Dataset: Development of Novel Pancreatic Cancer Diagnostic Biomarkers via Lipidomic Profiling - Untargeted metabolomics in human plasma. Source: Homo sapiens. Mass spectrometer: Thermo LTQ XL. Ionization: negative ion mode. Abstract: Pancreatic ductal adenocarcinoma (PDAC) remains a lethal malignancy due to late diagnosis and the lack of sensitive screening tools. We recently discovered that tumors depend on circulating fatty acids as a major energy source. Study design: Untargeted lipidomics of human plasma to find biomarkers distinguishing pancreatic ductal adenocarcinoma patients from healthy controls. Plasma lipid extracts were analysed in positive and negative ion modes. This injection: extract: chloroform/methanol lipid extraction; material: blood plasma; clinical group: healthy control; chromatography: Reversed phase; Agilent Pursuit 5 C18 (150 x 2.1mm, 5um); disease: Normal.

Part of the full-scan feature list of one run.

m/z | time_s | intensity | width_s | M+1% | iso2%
540.329 | 279 | 3.0e6 | 7 | 27 | 5
452.276 | 279 | 2.2e5 | 5 | - | -
530.300 | 280 | 1.3e5 | 8 | - | -
297.243 | 283 | 3.3e5 | 5 | - | -
173.118 | 283 | 1.6e5 | 7 | - | -
201.149 | 283 | 8.3e4 | 7 | - | -
566.344 | 284 | 7.0e5 | 6 | 30 | -
478.292 | 284 | 1.7e5 | 5 | - | -
301.216 | 286 | 3.5e5 | 5 | - | -
229.180 | 286 | 8.7e4 | 16 | - | -
313.239 | 287 | 2.0e5 | 4 | - | -
269.211 | 287 | 7.9e4 | 6 | - | -
271.227 | 288 | 1.4e6 | 5 | 17 | -
339.289 | 288 | 7.0e4 | 13 | - | -
277.216 | 289 | 1.5e5 | 4 | - | -
465.339 | 290 | 8.1e4 | 6 | - | -
325.274 | 290 | 8.0e4 | 17 | - | -
187.097 | 290 | 7.0e4 | 14 | - | -
436.282 | 291 | 8.0e4 | 3 | - | -
353.305 | 291 | 6.8e4 | 9 | - | -
360.266 | 294 | 7.7e4 | 3 | - | -
479.355 | 295 | 1.3e5 | 9 | - | -
180.973 | 295 | 6.3e4 | 8 | - | -
735.579 | 296 | 5.6e4 | 2 | - | -
659.547 | 298 | 1.4e5 | 8 | - | -
509.329 | 298 | 9.6e4 | 4 | - | -
327.232 | 299 | 2.1e6 | 5 | 24 | -
363.208 | 299 | 1.1e6 | 5 | 24 | 30
395.219 | 299 | 1.7e5 | 5 | - | -
283.242 | 299 | 1.2e5 | 4 | - | -
568.359 | 301 | 9.0e4 | 4 | - | -
303.232 | 302 | 7.6e5 | 5 | 21 | -
339.208 | 302 | 1.9e5 | 4 | - | -
465.303 | 304 | 1.2e6 | 4 | 28 | -
349.261 | 304 | 1.2e6 | 3 | 19 | 30
391.261 | 304 | 4.3e5 | 4 | - | -
393.258 | 304 | 1.2e5 | 2 | - | -
493.371 | 304 | 1.1e5 | 6 | - | -
359.290 | 305 | 4.0e5 | 4 | - | -
279.232 | 306 | 1.4e6 | 4 | 20 | -
299.258 | 306 | 3.6e5 | 6 | - | -
315.208 | 306 | 2.1e5 | 4 | - | -
445.331 | 306 | 1.8e5 | 6 | - | -
341.305 | 307 | 4.5e5 | 8 | - | -
327.290 | 307 | 4.3e5 | 9 | - | -
313.273 | 307 | 4.0e5 | 29 | - | -
480.308 | 307 | 2.9e5 | 5 | - | -
339.289 | 307 | 1.1e5 | 6 | - | -
329.247 | 308 | 4.1e5 | 4 | - | -
271.227 | 309 | 8.5e4 | 15 | - | -
187.097 | 309 | 8.0e4 | 4 | - | -
568.359 | 309 | 7.4e5 | 6 | 28 | -
257.211 | 309 | 7.8e4 | 12 | - | -
243.159 | 311 | 6.5e4 | 9 | - | -
201.149 | 312 | 6.4e4 | 8 | - | -
329.248 | 315 | 1.6e5 | 4 | - | -
313.237 | 315 | 7.0e4 | 4 | - | -
299.258 | 317 | 3.4e5 | 6 | 19 | -
255.232 | 322 | 5.5e5 | 3 | - | -
305.248 | 322 | 1.5e5 | 3 | - | -
301.237 | 322 | 1.3e5 | 2 | - | -
327.290 | 323 | 4.2e5 | 11 | - | -
313.274 | 323 | 1.9e5 | 11 | - | -
353.305 | 323 | 1.5e5 | 11 | - | -
409.367 | 323 | 1.4e5 | 8 | - | -
367.321 | 323 | 1.2e5 | 11 | - | -
355.320 | 324 | 4.3e5 | 11 | - | -
369.336 | 324 | 3.4e5 | 11 | - | -
325.274 | 324 | 1.7e5 | 7 | - | -
339.289 | 324 | 1.3e5 | 11 | - | -
112.985 | 326 | 5.5e5 | 17 | - | -
331.263 | 326 | 3.6e5 | 4 | - | -
425.362 | 326 | 1.5e5 | 6 | - | -
281.248 | 327 | 3.2e6 | 5 | 20 | -
327.253 | 327 | 5.7e5 | 5 | - | -
563.503 | 327 | 1.7e5 | 3 | - | -
397.367 | 327 | 2.7e5 | 5 | - | -
383.351 | 327 | 2.2e5 | 11 | - | -
381.336 | 327 | 1.3e5 | 11 | - | -
395.352 | 327 | 9.3e4 | 10 | - | -
297.243 | 328 | 1.8e5 | 12 | - | -
342.308 | 328 | 1.0e5 | 11 | - | -
317.224 | 329 | 1.9e5 | 6 | - | -
393.276 | 330 | 3.3e5 | 4 | - | -
257.211 | 332 | 6.5e4 | 11 | - | -
243.159 | 333 | 5.9e4 | 4 | - | -
564.342 | 333 | 3.4e5 | 5 | 33 | -
346.176 | 333 | 3.1e5 | 5 | 20 | -
173.118 | 333 | 8.5e4 | 4 | - | -
229.180 | 333 | 7.5e4 | 13 | - | -
271.227 | 333 | 6.9e4 | 4 | - | -
243.185 | 333 | 6.2e4 | 7 | - | -
201.149 | 333 | 5.7e4 | 12 | - | -
187.097 | 335 | 6.6e4 | 3 | - | -
187.122 | 335 | 4.9e4 | 3 | - | -
377.293 | 337 | 1.4e6 | 5 | 20 | 32
387.321 | 337 | 2.5e5 | 5 | - | -
404.311 | 337 | 1.4e5 | 5 | - | -
447.359 | 342 | 5.3e4 | 3 | - | -
187.102 | 342 | 7.6e4 | 8 | - | -
